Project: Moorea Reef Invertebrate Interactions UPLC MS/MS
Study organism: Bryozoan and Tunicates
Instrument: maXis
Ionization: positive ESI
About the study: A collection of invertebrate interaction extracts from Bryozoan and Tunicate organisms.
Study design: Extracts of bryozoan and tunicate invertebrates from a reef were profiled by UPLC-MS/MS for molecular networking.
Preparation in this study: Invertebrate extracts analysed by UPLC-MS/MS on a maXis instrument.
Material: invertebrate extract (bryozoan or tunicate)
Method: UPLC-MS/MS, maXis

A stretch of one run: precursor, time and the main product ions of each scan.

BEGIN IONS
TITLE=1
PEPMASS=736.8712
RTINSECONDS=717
226.951 999
362.923 674
702.864 620
430.909 491
733.507 396
725.053 384
498.894 372
704.122 355
733.642 355
734.516 319
695.928 313
503.256 290
672.623 290
363.940 266
430.212 266
668.521 248
212.822 242
734.656 242
158.961 230
369.351 230
708.832 230
578.613 225
END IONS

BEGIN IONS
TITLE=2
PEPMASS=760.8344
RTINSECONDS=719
226.951 999
352.897 371
362.934 230
758.501 200
227.958 174
525.839 164
184.085 161
76.008 158
758.570 158
365.306 155
430.971 151
616.911 151
490.870 145
298.914 141
354.901 141
487.303 141
355.092 138
624.573 138
155.117 135
158.957 135
690.549 135
474.922 131
END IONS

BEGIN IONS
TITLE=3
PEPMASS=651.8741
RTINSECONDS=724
226.951 999
242.924 767
243.932 671
283.279 496
264.263 480
648.923 471
312.050 440
298.907 416
649.871 416
49.937 384
263.129 384
256.276 368
296.292 360
379.922 352
262.271 328
518.449 328
247.238 320
265.953 320
649.490 320
311.962 312
355.332 304
278.272 280
END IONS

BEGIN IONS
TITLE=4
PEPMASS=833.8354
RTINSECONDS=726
430.911 999
226.952 498
498.902 245
362.924 236
216.924 182
294.935 180
566.886 166
831.569 148
175.098 137
158.959 112
164.002 112
308.948 110
575.391 108
362.847 105
431.930 105
227.943 101
769.606 99
405.150 88
218.938 85
418.986 85
459.412 83
653.592 83
END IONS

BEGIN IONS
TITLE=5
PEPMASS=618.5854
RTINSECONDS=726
338.340 999
311.293 679
618.581 651
312.325 501
325.156 252
258.225 242
226.950 228
171.120 206
615.578 185
158.964 178
346.235 178
259.224 167
123.129 164
340.349 164
294.917 160
396.201 160
276.228 156
488.836 156
306.913 153
298.915 149
313.315 149
354.905 149
END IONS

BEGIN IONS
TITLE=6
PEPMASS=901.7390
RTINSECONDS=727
226.950 999
362.924 837
430.911 671
566.878 466
498.899 363
158.966 241
899.716 213
833.547 194
363.931 186
811.659 186
110.101 182
189.087 182
194.125 182
264.939 182
556.852 178
420.880 166
238.157 162
425.936 162
673.471 162
213.107 158
436.269 154
575.502 154
END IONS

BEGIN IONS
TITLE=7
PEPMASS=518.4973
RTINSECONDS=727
518.492 999
158.962 676
408.432 628
109.972 514
164.915 438
263.149 438
502.495 438
226.949 419
189.240 409
287.718 409
500.408 409
189.979 400
382.291 390
307.196 380
177.088 371
503.505 371
333.215 352
297.098 342
250.886 333
502.234 333
105.952 323
194.946 323
END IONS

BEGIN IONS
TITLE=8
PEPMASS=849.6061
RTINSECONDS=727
226.953 999
640.474 565
430.910 422
538.992 360
434.895 354
328.205 348
76.913 341
514.887 341
458.207 323
846.598 298
378.905 285
294.936 279
534.845 279
609.514 279
363.936 273
409.164 273
420.906 261
498.897 261
515.908 261
717.574 261
325.060 254
446.887 254
END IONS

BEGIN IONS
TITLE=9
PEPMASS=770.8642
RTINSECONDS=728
226.950 999
362.926 834
430.914 568
431.916 216
294.937 165
158.967 115
498.902 66
566.888 66
364.928 65
767.739 64
704.656 61
363.933 59
288.191 54
223.105 53
350.721 49
570.876 49
768.731 49
270.976 47
243.941 46
305.241 45
728.820 45
702.936 45
END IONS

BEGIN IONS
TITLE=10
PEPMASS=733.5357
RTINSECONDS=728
226.951 999
294.941 275
362.922 253
430.913 231
578.482 221
578.510 183
404.347 168
96.090 158
578.580 158
676.470 158
467.356 155
689.433 145
158.963 142
437.172 142
279.153 139
339.275 139
441.858 139
178.035 136
369.344 136
731.558 136
155.854 133
431.923 130
END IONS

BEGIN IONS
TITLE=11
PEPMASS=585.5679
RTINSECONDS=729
226.951 999
585.560 837
583.546 828
339.336 487
518.496 435
583.365 427
311.295 410
283.267 401
244.119 393
582.361 393
135.005 384
193.088 384
251.151 376
312.297 376
319.181 376
158.963 367
243.943 367
249.138 367
242.924 359
273.161 359
582.505 333
374.188 316
END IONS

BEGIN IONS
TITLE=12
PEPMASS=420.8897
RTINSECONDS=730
226.950 999
419.269 735
191.040 519
218.924 480
418.797 480
353.259 431
216.920 421
146.980 411
176.977 402
419.233 382
305.098 372
167.068 362
363.254 362
301.206 343
419.197 343
45.929 333
298.908 333
319.199 333
415.291 333
158.963 323
195.066 323
217.083 313
END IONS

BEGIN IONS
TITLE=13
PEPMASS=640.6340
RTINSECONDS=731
311.289 999
312.320 687
158.961 599
226.952 547
189.174 530
437.190 530
638.549 530
284.268 460
442.297 452
352.881 426
232.031 408
314.331 382
403.428 382
427.317 382
227.950 374
627.973 374
173.070 356
433.068 356
623.595 356
631.082 356
592.624 347
284.294 339
END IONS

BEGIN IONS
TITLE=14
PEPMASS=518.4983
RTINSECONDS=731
158.963 999
226.946 746
267.145 582
446.813 571
430.860 538
280.267 527
131.159 516
463.091 516
227.947 483
158.985 461
453.760 450
245.036 417
331.149 406
420.071 395
175.952 384
503.537 384
279.123 362
515.439 351
283.885 329
461.320 329
515.395 329
478.262 318
END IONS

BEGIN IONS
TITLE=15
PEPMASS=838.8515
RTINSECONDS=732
430.910 999
362.925 551
226.950 500
498.899 341
294.935 220
566.897 146
634.859 132
158.960 125
636.894 96
363.927 95
431.916 95
432.922 86
164.013 80
334.374 80
237.109 77
770.568 77
322.698 75
281.004 74
297.870 74
258.073 71
498.325 71
772.572 68
END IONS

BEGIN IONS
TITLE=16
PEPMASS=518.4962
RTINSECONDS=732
518.490 999
108.946 319
458.344 271
237.130 244
312.891 244
291.163 239
107.964 234
447.360 234
249.197 229
138.025 223
385.181 218
502.498 213
516.297 213
462.676 207
280.267 197
451.662 197
500.285 191
169.059 186
345.237 186
313.870 181
451.256 181
216.925 175
END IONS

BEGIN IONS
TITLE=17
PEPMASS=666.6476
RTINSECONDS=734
226.949 999
430.921 289
294.936 256
362.927 230
663.623 205
663.451 187
243.218 183
242.924 179
158.962 172
634.941 168
553.334 165
664.414 161
664.603 161
363.925 157
268.314 154
523.470 150
352.892 146
530.540 146
604.376 146
496.228 143
364.924 139
392.296 139
END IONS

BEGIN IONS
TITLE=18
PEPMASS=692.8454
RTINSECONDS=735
216.923 999
226.953 972
538.589 856
352.916 571
517.424 482
168.186 473
354.281 464
352.890 455
570.892 455
158.966 410
354.898 410
690.620 410
366.903 392
462.314 392
689.634 392
255.021 384
475.293 375
355.064 366
387.235 366
430.905 366
539.581 366
362.963 357
END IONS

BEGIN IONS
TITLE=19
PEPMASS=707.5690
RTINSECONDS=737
226.950 999
437.183 421
364.936 326
226.230 321
227.957 310
447.906 258
556.515 252
197.885 247
368.864 247
556.089 231
215.142 226
226.829 226
497.887 226
556.546 226
705.207 221
531.380 216
705.420 216
705.550 216
158.961 210
215.122 210
465.209 210
567.507 210
END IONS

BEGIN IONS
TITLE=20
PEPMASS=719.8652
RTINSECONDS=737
226.951 999
465.211 446
120.967 251
158.966 251
243.944 251
379.940 246
474.929 236
310.914 230
445.370 225
717.559 220
174.936 215
566.905 215
328.928 210
227.956 190
293.282 190
603.531 190
651.422 190
716.571 179
135.007 174
448.932 174
466.536 174
362.913 169
END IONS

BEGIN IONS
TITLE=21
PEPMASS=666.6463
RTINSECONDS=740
226.951 999
666.641 380
663.630 211
294.930 172
430.896 148
465.219 145
257.728 140
329.260 140
559.508 130
90.974 127
283.262 124
430.934 124
524.866 124
338.344 122
309.306 119
109.095 116
352.131 114
85.008 111
530.508 111
597.919 108
362.927 106
664.435 106
END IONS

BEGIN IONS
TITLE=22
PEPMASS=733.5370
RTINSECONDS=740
226.951 999
430.916 464
362.926 385
430.956 368
578.498 251
295.189 222
502.869 217
158.980 205
452.373 188
352.890 184
620.426 184
201.169 180
393.112 180
479.333 180
566.885 180
153.977 176
109.095 171
650.466 171
135.116 167
262.256 167
294.937 167
184.080 163
END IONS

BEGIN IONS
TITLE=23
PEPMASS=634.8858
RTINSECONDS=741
226.951 999
158.962 278
362.924 206
227.955 80
430.911 65
294.936 64
90.976 54
228.957 44
226.913 40
190.071 39
156.140 35
194.189 33
331.208 33
101.855 30
187.902 30
189.161 29
299.008 29
264.270 28
227.217 27
311.296 27
385.925 26
128.145 26
END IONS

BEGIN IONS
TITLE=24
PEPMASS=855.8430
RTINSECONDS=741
447.897 999
226.948 719
362.936 518
121.107 489
430.911 481
853.724 460
498.897 439
378.914 402
518.855 374
97.064 367
446.890 367
550.292 359
363.941 352
379.916 352
106.944 345
242.933 338
514.889 338
311.009 331
311.925 331
813.851 331
429.381 323
853.877 316
END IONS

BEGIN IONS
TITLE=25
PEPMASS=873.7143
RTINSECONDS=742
226.950 999
362.927 470
498.896 447
430.913 443
469.923 244
702.870 214
126.106 207
838.862 184
606.366 180
738.131 176
432.910 173
211.102 169
158.963 165
438.199 165
458.952 165
195.099 161
227.954 161
216.922 158
217.103 158
210.081 150
870.586 150
645.589 146
END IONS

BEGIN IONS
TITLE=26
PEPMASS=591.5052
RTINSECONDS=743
311.297 999
226.952 732
312.326 732
553.432 598
129.149 546
158.970 546
554.860 494
221.102 474
224.141 474
296.996 464
525.272 464
589.553 464
257.141 453
311.665 453
223.126 443
362.917 443
486.309 443
283.269 433
389.246 433
459.043 433
576.521 422
418.663 412
END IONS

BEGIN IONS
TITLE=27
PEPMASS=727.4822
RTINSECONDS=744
591.494 999
592.501 807
685.434 554
158.963 333
686.442 265
159.975 180
362.928 174
371.251 171
526.097 159
109.106 153
591.596 150
111.118 141
364.275 141
242.930 136
661.593 136
301.203 133
459.291 133
301.303 130
385.168 130
226.944 127
365.308 127
725.345 127
END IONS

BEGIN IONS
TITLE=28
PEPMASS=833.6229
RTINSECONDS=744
430.911 999
226.952 458
362.926 320
498.898 238
831.634 147
362.963 145
422.888 138
767.668 135
263.153 124
831.615 119
216.925 114
480.541 112
778.446 112
158.959 110
824.205 107
172.090 103
263.123 103
354.891 100
562.344 100
329.252 98
427.240 98
363.922 96
END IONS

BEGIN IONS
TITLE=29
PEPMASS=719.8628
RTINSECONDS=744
226.948 999
242.924 484
158.964 430
717.684 406
107.973 375
591.510 339
354.352 309
125.108 303
184.069 297
397.233 297
664.466 285
227.854 272
294.938 266
196.968 260
310.910 260
557.226 260
243.936 254
583.870 254
421.917 248
430.915 242
717.588 236
311.012 224
END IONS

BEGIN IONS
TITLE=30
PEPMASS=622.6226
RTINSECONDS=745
311.293 999
226.945 844
338.342 750
312.298 641
85.121 486
216.918 466
434.280 351
420.934 338
339.345 304
226.973 290
158.964 284
227.957 284
356.340 284
465.352 284
353.088 277
242.928 270
352.890 270
167.097 263
620.586 263
620.507 257
296.349 250
557.282 250
END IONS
